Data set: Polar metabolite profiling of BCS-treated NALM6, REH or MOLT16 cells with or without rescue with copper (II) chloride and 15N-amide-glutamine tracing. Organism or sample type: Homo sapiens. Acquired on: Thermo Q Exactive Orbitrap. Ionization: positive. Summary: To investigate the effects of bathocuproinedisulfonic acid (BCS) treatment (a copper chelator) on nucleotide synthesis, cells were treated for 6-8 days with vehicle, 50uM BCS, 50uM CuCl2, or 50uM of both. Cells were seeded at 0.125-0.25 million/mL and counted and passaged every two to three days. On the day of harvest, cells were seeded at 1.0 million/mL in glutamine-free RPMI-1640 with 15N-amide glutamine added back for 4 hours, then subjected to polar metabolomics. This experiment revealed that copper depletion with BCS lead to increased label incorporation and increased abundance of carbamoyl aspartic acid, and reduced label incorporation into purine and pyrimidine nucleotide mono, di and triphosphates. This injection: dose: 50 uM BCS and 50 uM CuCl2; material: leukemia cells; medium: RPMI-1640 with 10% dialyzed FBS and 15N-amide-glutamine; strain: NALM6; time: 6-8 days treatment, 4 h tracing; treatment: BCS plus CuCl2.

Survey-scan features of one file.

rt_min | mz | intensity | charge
19.31 | 202.922 | 1.2e5 | -
19.33 | 111.092 | 2.8e5 | -
19.33 | 174.128 | 2.7e5 | -
19.33 | 444.850 | 1.4e5 | -
19.33 | 418.870 | 1.4e5 | -
19.33 | 718.828 | 1.3e5 | -
19.33 | 120.089 | 1.1e5 | -
19.33 | 294.872 | 1.1e5 | -
19.36 | 159.113 | 3.1e5 | -
19.36 | 226.936 | 2.1e5 | -
19.36 | 179.064 | 1.7e5 | -
19.36 | 288.195 | 1.6e5 | -
19.36 | 296.130 | 1.6e5 | -
19.36 | 74.060 | 1.1e5 | -
19.36 | 75.055 | 8.2e4 | -
19.38 | 119.086 | 6.1e5 | -
19.38 | 327.007 | 2.2e5 | -
19.38 | 420.317 | 2.1e5 | -
19.38 | 200.184 | 1.3e5 | -
19.38 | 215.125 | 1.1e5 | -
19.38 | 120.972 | 9.4e4 | -
19.40 | 187.126 | 4.2e5 | -
19.40 | 186.944 | 2.2e5 | -
19.40 | 292.907 | 1.6e5 | -
19.40 | 329.004 | 1.5e5 | -
19.40 | 226.904 | 1.4e5 | -
19.40 | 139.123 | 1.3e5 | -
19.40 | 164.930 | 1.0e5 | -
19.43 | 213.160 | 1.7e5 | -
19.43 | 147.169 | 1.1e5 | -
19.43 | 331.208 | 1.1e5 | -
19.45 | 180.964 | 4.3e5 | -
19.45 | 206.943 | 1.2e5 | -
19.45 | 312.906 | 9.1e4 | -
19.45 | 700.763 | 8.9e4 | -
19.45 | 887.263 | 8.8e4 | -
19.45 | 162.076 | 7.3e4 | -
19.45 | 155.107 | 6.5e4 | -
19.48 | 158.097 | 2.9e5 | -
19.48 | 190.050 | 1.1e5 | -
19.48 | 740.782 | 8.5e4 | -
19.48 | 122.006 | 8.3e4 | -
19.48 | 167.082 | 7.7e4 | -
19.48 | 686.325 | 7.4e4 | -
19.48 | 290.268 | 5.7e4 | -
19.48 | 98.096 | 5.5e4 | -
19.50 | 136.022 | 4.3e5 | -
19.50 | 234.076 | 1.5e5 | -
19.50 | 132.089 | 8.2e4 | -
19.50 | 157.134 | 7.0e4 | -
19.50 | 584.798 | 6.9e4 | -
19.50 | 133.101 | 6.1e4 | -
19.50 | 215.223 | 5.5e4 | -
19.50 | 163.039 | 5.5e4 | -
19.50 | 172.170 | 5.3e4 | -
19.53 | 414.004 | 1.5e5 | -
19.53 | 195.123 | 1.3e5 | -
19.53 | 835.754 | 1.0e5 | -
19.53 | 173.201 | 9.0e4 | -
19.53 | 142.123 | 6.3e4 | -
19.53 | 113.071 | 6.0e4 | -
19.55 | 914.759 | 8.8e4 | -
19.55 | 662.813 | 8.5e4 | -
19.55 | 693.810 | 7.2e4 | -
19.55 | 180.087 | 6.5e4 | -
19.55 | 651.822 | 6.3e4 | -
19.55 | 160.133 | 6.3e4 | -
19.55 | 147.092 | 6.2e4 | -
19.55 | 150.128 | 5.8e4 | -
19.55 | 75.100 | 5.5e4 | -
19.55 | 280.161 | 5.5e4 | -
19.58 | 171.113 | 2.2e5 | -
19.58 | 684.791 | 1.2e5 | -
19.58 | 872.767 | 8.2e4 | -
19.58 | 830.777 | 8.2e4 | -
19.58 | 819.786 | 7.9e4 | -
19.58 | 883.757 | 7.2e4 | -
19.58 | 159.100 | 5.2e4 | -
19.60 | 172.133 | 1.5e5 | -
19.60 | 239.148 | 1.4e5 | -
19.60 | 735.804 | 9.0e4 | -
19.60 | 777.792 | 8.9e4 | -
19.60 | 704.802 | 8.8e4 | -
19.60 | 780.711 | 8.0e4 | -
19.60 | 613.775 | 7.6e4 | -
19.60 | 673.800 | 7.4e4 | -
19.60 | 642.806 | 6.7e4 | -
19.63 | 568.782 | 3.9e5 | -
19.63 | 692.780 | 2.0e5 | -
19.63 | 674.742 | 1.7e5 | -
19.63 | 608.776 | 1.6e5 | -
19.63 | 630.781 | 1.6e5 | -
19.63 | 732.800 | 1.4e5 | -
19.63 | 714.763 | 1.4e5 | -
19.63 | 838.760 | 1.2e5 | -
19.63 | 922.748 | 1.2e5 | -
19.63 | 754.778 | 1.2e5 | -
19.63 | 396.872 | 1.2e5 | -
19.63 | 144.921 | 1.0e5 | -
19.63 | 798.744 | 9.4e4 | -
19.63 | 900.765 | 9.2e4 | -
19.63 | 816.782 | 8.9e4 | -
19.63 | 820.729 | 6.7e4 | -
19.63 | 944.725 | 6.6e4 | -
19.63 | 589.824 | 5.9e4 | -
19.63 | 710.816 | 5.4e4 | -
19.65 | 334.873 | 4.7e5 | -
19.65 | 502.813 | 4.1e5 | -
19.65 | 418.855 | 2.7e5 | -
19.65 | 440.837 | 2.4e5 | -
19.65 | 670.802 | 2.0e5 | -
19.65 | 524.821 | 1.8e5 | -
19.65 | 502.839 | 1.7e5 | -
19.65 | 586.819 | 1.6e5 | -
19.65 | 648.818 | 1.6e5 | -
19.65 | 546.804 | 1.5e5 | -
19.65 | 608.803 | 1.5e5 | -
19.65 | 480.856 | 1.5e5 | -
19.65 | 652.765 | 1.3e5 | -
19.65 | 564.837 | 1.3e5 | -
19.65 | 542.858 | 1.2e5 | -
19.65 | 228.909 | 1.2e5 | -
19.65 | 212.164 | 1.2e5 | -
19.65 | 436.839 | 1.0e5 | -
19.65 | 144.933 | 1.0e5 | -
19.65 | 736.746 | 8.8e4 | -
19.65 | 770.752 | 7.7e4 | -
19.65 | 398.844 | 7.4e4 | -
19.65 | 464.817 | 5.8e4 | -
19.65 | 758.722 | 5.6e4 | -
19.68 | 224.912 | 2.6e5 | -
19.68 | 584.757 | 2.4e5 | -
19.68 | 228.195 | 1.8e5 | -
19.68 | 164.067 | 1.7e5 | -
19.68 | 268.901 | 1.6e5 | -
19.68 | 708.754 | 1.2e5 | -
19.68 | 664.792 | 1.2e5 | -
19.68 | 186.918 | 1.1e5 | -
19.68 | 690.717 | 1.1e5 | -
19.68 | 730.739 | 1.0e5 | -
19.68 | 624.746 | 9.2e4 | -
19.68 | 330.875 | 8.5e4 | -
19.68 | 854.733 | 7.4e4 | -
19.68 | 938.721 | 6.4e4 | -
19.68 | 752.716 | 5.9e4 | -
19.68 | 814.719 | 5.8e4 | -
19.68 | 198.149 | 5.5e4 | -
19.70 | 478.793 | 4.9e5 | -
19.70 | 518.786 | 2.3e5 | -
19.70 | 312.891 | 1.7e5 | -
19.70 | 686.771 | 1.3e5 | -
19.70 | 624.772 | 1.3e5 | -
19.70 | 562.775 | 1.3e5 | -
19.70 | 646.756 | 1.2e5 | -
19.70 | 668.740 | 1.2e5 | -
19.70 | 144.922 | 1.2e5 | -
19.70 | 540.795 | 1.2e5 | -
19.70 | 602.794 | 1.0e5 | -
19.70 | 558.828 | 9.7e4 | -
19.70 | 414.819 | 8.3e4 | -
19.70 | 706.693 | 6.9e4 | -
19.70 | 139.018 | 6.6e4 | -
19.70 | 119.090 | 6.4e4 | -
19.70 | 748.768 | 6.0e4 | -
19.70 | 768.692 | 5.5e4 | -
19.73 | 456.811 | 1.9e5 | -
19.73 | 534.761 | 1.9e5 | -
19.73 | 600.732 | 1.8e5 | -
19.73 | 434.829 | 1.7e5 | -
19.73 | 496.831 | 1.6e5 | -
19.73 | 702.746 | 1.2e5 | -
19.73 | 556.766 | 1.1e5 | -
19.73 | 580.811 | 1.1e5 | -
19.73 | 662.730 | 1.1e5 | -
19.73 | 518.812 | 1.1e5 | -
19.73 | 578.750 | 9.6e4 | -
19.73 | 786.727 | 7.9e4 | -
19.73 | 496.766 | 7.5e4 | -
19.73 | 724.729 | 7.2e4 | -
19.73 | 684.710 | 6.7e4 | -
19.73 | 640.721 | 6.7e4 | -
19.73 | 480.791 | 6.3e4 | -
19.73 | 764.744 | 5.7e4 | -
19.73 | 182.009 | 5.4e4 | -
19.75 | 428.795 | 4.4e5 | -
19.75 | 494.767 | 4.0e5 | -
19.75 | 350.846 | 2.8e5 | -
19.75 | 123.040 | 1.8e5 | -
19.75 | 328.864 | 1.7e5 | -
19.75 | 616.702 | 1.3e5 | -
19.75 | 374.826 | 1.3e5 | -
19.75 | 634.739 | 1.3e5 | -
19.75 | 640.747 | 1.1e5 | -
19.75 | 618.764 | 1.1e5 | -
19.75 | 534.787 | 1.1e5 | -
19.75 | 718.721 | 1.0e5 | -
19.75 | 740.703 | 9.6e4 | -
19.75 | 196.938 | 8.8e4 | -
19.75 | 656.721 | 8.7e4 | -
19.75 | 680.763 | 8.5e4 | -
